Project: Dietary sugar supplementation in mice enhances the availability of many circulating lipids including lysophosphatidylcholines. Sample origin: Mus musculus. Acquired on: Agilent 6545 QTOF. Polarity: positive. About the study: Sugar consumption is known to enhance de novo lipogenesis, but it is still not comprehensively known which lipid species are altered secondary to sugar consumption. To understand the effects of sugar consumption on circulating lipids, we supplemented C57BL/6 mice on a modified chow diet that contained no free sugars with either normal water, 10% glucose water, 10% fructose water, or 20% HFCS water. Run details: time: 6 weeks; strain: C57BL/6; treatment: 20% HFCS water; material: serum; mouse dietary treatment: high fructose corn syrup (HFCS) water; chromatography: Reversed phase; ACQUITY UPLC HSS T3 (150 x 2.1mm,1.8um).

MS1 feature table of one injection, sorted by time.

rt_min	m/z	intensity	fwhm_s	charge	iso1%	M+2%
23.00	915.7	6.3e2	9	1	76	-
23.00	991.8	6.3e2	6	-	-	-
23.00	726.7	3.5e2	4	-	-	-
23.01	849.7	1.4e3	3	1	60	-
23.01	777.7	1.2e3	9	1	34	-
23.01	367.3	9.3e2	5	-	-	-
23.01	706.6	8.3e2	8	-	-	-
23.01	763.6	7.0e2	7	-	-	-
23.01	792.7	6.6e2	7	1	67	-
23.01	440.4	3.5e2	3	-	-	-
23.02	978.8	1.2e3	4	1	84	-
23.02	790.7	7.9e2	9	-	-	-
23.02	689.6	3.6e2	6	-	-	-
23.03	992.7	3.3e2	5	-	-	-
23.03	776.7	1.8e3	8	-	-	-
23.03	914.8	1.5e3	8	1	69	21
23.03	1040.9	1.4e3	5	1	82	-
23.03	997.8	1.1e3	5	-	-	-
23.03	707.6	4.3e2	8	-	-	-
23.04	975.7	2.5e3	5	1	65	27
23.04	1015.9	5.6e2	4	-	-	-
23.04	1054.9	5.2e2	5	1	98	-
23.04	321.2	3.6e2	6	-	-	-
23.05	996.8	1.0e3	5	-	-	-
23.05	978.8	9.4e2	2	-	-	-
23.06	762.6	1.1e3	8	-	-	-
23.07	722.6	1.3e3	5	1	60	-
23.07	998.8	4.8e2	5	-	-	-
23.07	791.7	4.7e2	8	-	-	-
23.07	780.7	3.5e2	4	-	-	-
23.09	515.4	5.2e2	23	-	-	-
23.12	978.9	1.4e3	6	-	-	-
23.12	885.7	3.3e2	2	-	-	-
23.12	940.8	2.2e3	16	1	67	-
23.12	880.7	1.0e3	5	1	88	30
23.12	954.8	7.9e2	7	1	88	-
23.12	980.8	7.1e2	3	-	-	-
23.13	941.7	1.5e3	6	1	66	-
23.13	952.7	1.2e3	2	-	-	-
23.13	283.3	9.1e2	12	-	-	-
